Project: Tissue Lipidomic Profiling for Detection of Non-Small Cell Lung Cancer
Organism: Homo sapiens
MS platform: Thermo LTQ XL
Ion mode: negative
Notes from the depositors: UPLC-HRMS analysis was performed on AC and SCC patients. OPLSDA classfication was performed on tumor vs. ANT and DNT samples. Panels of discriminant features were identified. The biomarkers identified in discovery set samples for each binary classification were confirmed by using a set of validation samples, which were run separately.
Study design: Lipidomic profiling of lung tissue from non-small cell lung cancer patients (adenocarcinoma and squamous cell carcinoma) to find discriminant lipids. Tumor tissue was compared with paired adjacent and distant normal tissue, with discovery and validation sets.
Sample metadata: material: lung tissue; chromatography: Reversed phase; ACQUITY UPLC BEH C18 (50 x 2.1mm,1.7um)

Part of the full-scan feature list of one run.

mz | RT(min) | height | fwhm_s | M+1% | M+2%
124.998 | 0.38 | 1.8e6 | 14 | - | -
377.085 | 0.45 | 8.0e6 | 9 | - | -
539.138 | 0.45 | 6.6e6 | 9 | - | -
245.043 | 0.45 | 3.7e6 | 5 | - | -
330.046 | 0.45 | 2.5e6 | 5 | - | -
191.019 | 0.45 | 2.3e6 | 5 | - | -
541.134 | 0.45 | 2.0e6 | 11 | - | -
129.016 | 0.45 | 1.9e6 | 13 | - | -
286.060 | 0.45 | 1.7e6 | 5 | - | -
701.190 | 0.45 | 1.6e6 | 7 | - | -
460.241 | 0.45 | 1.4e6 | 5 | - | -
308.098 | 0.45 | 1.4e6 | 11 | - | -
273.038 | 0.45 | 9.6e5 | 7 | - | -
195.050 | 0.45 | 9.2e5 | 7 | - | -
300.039 | 0.45 | 7.9e5 | 5 | - | -
526.106 | 0.45 | 7.0e5 | 20 | - | -
544.117 | 0.45 | 6.7e5 | 9 | - | -
202.035 | 0.45 | 5.7e5 | 9 | - | -
124.006 | 0.48 | 2.8e7 | 15 | - | -
112.984 | 0.48 | 2.6e7 | 7 | 2 | -
243.062 | 0.48 | 2.0e7 | 11 | 10 | 1
267.073 | 0.48 | 1.9e7 | 13 | - | -
146.044 | 0.48 | 1.2e7 | 20 | - | -
357.055 | 0.48 | 9.8e6 | 5 | 15 | -
128.034 | 0.48 | 9.2e6 | 13 | - | -
293.049 | 0.48 | 3.8e6 | 7 | - | -
259.982 | 0.48 | 2.7e6 | 7 | - | -
268.800 | 0.48 | 2.4e6 | 7 | - | -
183.962 | 0.48 | 2.1e6 | 11 | - | -
270.797 | 0.48 | 1.9e6 | 7 | - | -
126.903 | 0.48 | 1.6e6 | 9 | - | -
139.983 | 0.48 | 1.6e6 | 14 | - | -
278.829 | 0.48 | 1.5e6 | 9 | - | -
150.885 | 0.48 | 1.4e6 | 9 | - | -
126.002 | 0.48 | 1.4e6 | 15 | - | -
288.858 | 0.48 | 1.3e6 | 9 | - | -
282.777 | 0.48 | 1.3e6 | 9 | - | -
276.832 | 0.48 | 1.3e6 | 9 | - | -
334.075 | 0.48 | 1.2e6 | 7 | - | -
455.101 | 0.48 | 1.2e6 | 11 | - | -
228.902 | 0.48 | 1.2e6 | 13 | - | -
190.053 | 0.48 | 1.1e6 | 13 | - | -
220.870 | 0.48 | 1.1e6 | 11 | - | -
210.841 | 0.48 | 1.1e6 | 7 | - | -
296.890 | 0.48 | 1.0e6 | 13 | - | -
170.943 | 0.48 | 1.0e6 | 21 | - | -
271.003 | 0.48 | 8.9e5 | 16 | - | -
295.064 | 0.48 | 8.9e5 | 11 | - | -
195.024 | 0.48 | 8.6e5 | 11 | - | -
272.795 | 0.48 | 7.7e5 | 7 | - | -
172.990 | 0.48 | 7.6e5 | 5 | - | -
208.844 | 0.48 | 7.5e5 | 7 | - | -
152.977 | 0.48 | 7.4e5 | 14 | - | -
130.049 | 0.48 | 6.9e5 | 21 | - | -
283.944 | 0.48 | 6.5e5 | 13 | - | -
357.838 | 0.48 | 6.4e5 | 7 | - | -
200.055 | 0.48 | 6.1e5 | 15 | - | -
187.041 | 0.50 | 1.5e8 | 9 | 7 | 2
186.044 | 0.50 | 3.9e7 | 7 | 7 | 26
246.950 | 0.50 | 3.3e7 | 9 | - | -
135.030 | 0.50 | 1.9e7 | 14 | 6 | 2
333.093 | 0.50 | 1.5e7 | 11 | 13 | 3
269.087 | 0.50 | 1.5e7 | 11 | 11 | 2
224.998 | 0.50 | 1.5e7 | 11 | 5 | -
277.073 | 0.50 | 8.1e6 | 16 | 13 | -
248.960 | 0.50 | 7.2e6 | 7 | 5 | -
181.071 | 0.50 | 5.8e6 | 14 | - | -
167.020 | 0.50 | 5.3e6 | 13 | 7 | -
151.025 | 0.50 | 4.4e6 | 11 | 7 | -
179.055 | 0.50 | 4.4e6 | 16 | - | -
271.103 | 0.50 | 4.0e6 | 11 | 10 | -
181.965 | 0.50 | 3.8e6 | 13 | - | -
118.049 | 0.50 | 3.5e6 | 16 | - | -
225.986 | 0.50 | 2.4e6 | 14 | 8 | 35
284.774 | 0.50 | 1.9e6 | 7 | - | -
276.077 | 0.50 | 1.9e6 | 16 | - | -
180.972 | 0.50 | 1.8e6 | 16 | - | -
171.063 | 0.50 | 1.7e6 | 15 | - | -
203.020 | 0.50 | 1.7e6 | 15 | - | -
248.946 | 0.50 | 1.6e6 | 7 | - | -
152.882 | 0.50 | 1.5e6 | 9 | - | -
289.067 | 0.50 | 1.4e6 | 14 | - | -
204.003 | 0.50 | 1.4e6 | 19 | - | -
142.997 | 0.50 | 1.3e6 | 7 | - | -
286.771 | 0.50 | 1.2e6 | 7 | - | -
294.803 | 0.50 | 1.2e6 | 9 | - | -
387.038 | 0.50 | 1.1e6 | 9 | - | -
119.033 | 0.50 | 1.1e6 | 14 | - | -
218.873 | 0.50 | 1.0e6 | 11 | - | -
244.907 | 0.50 | 9.0e5 | 9 | - | -
293.077 | 0.50 | 9.0e5 | 13 | - | -
104.034 | 0.50 | 8.8e5 | 16 | - | -
292.806 | 0.50 | 8.8e5 | 9 | - | -
154.972 | 0.50 | 8.4e5 | 13 | - | -
209.066 | 0.50 | 8.4e5 | 14 | - | -
273.080 | 0.50 | 8.3e5 | 13 | - | -
148.042 | 0.50 | 8.1e5 | 14 | - | -
300.748 | 0.50 | 7.7e5 | 11 | - | -
304.832 | 0.50 | 7.7e5 | 11 | - | -
173.008 | 0.50 | 7.5e5 | 16 | - | -
